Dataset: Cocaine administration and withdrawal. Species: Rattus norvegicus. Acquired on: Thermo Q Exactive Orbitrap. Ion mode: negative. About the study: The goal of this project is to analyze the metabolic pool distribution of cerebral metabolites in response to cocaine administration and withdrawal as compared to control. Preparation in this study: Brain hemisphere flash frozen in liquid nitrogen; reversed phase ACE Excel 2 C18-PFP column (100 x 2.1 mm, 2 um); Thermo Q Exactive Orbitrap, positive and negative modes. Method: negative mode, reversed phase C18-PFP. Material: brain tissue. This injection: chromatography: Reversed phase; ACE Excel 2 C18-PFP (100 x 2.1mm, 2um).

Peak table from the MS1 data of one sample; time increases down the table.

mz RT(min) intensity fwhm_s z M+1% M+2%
158.1 5.44 1.2e4 2 - - -
405.6 5.44 1.2e4 3 - - -
457.4 5.44 1.2e4 2 - - -
485.3 5.44 1.2e4 3 - - -
915.3 5.45 3.2e4 2 - - -
701.1 5.45 3.0e4 2 - - -
533.6 5.45 2.9e4 2 - - -
479.4 5.45 2.0e4 3 - - -
435.4 5.45 1.8e4 2 - - -
95.0 5.45 1.7e4 2 - - -
425.3 5.46 2.8e4 3 - - -
227.2 5.46 2.0e4 3 - - -
264.2 5.46 1.2e4 3 - - -
782.5 5.47 3.6e4 2 - - -
615.4 5.47 3.5e4 2 - - -
385.5 5.47 3.3e4 4 - - -
449.0 5.47 3.3e4 2 - - -
421.3 5.47 3.1e4 3 - - -
213.1 5.47 3.0e4 3 - - -
101.0 5.47 2.5e4 4 - - -
790.6 5.47 2.1e4 8 - - -
905.8 5.47 3.3e4 3 - - -
428.4 5.47 2.5e4 3 - - -
824.5 5.47 2.5e4 3 - - -
689.8 5.47 2.3e4 3 - - -
914.6 5.47 2.0e4 4 - - -
373.3 5.47 1.8e4 3 - - -
247.3 5.47 1.8e4 3 - - -
923.4 5.47 8.7e3 5 - - -
916.9 5.48 3.5e4 3 - - -
602.6 5.48 3.1e4 2 - - -
392.5 5.48 2.9e4 6 - - -
945.3 5.48 2.8e4 1 - - -
862.5 5.48 2.5e4 3 - - -
341.0 5.48 2.4e4 2 - - -
929.6 5.48 2.1e4 3 - - -
225.2 5.48 1.4e4 2 - - -
335.3 5.48 3.5e4 2 - - -
229.2 5.48 3.0e4 3 - - -
539.2 5.48 1.6e4 1 - - -
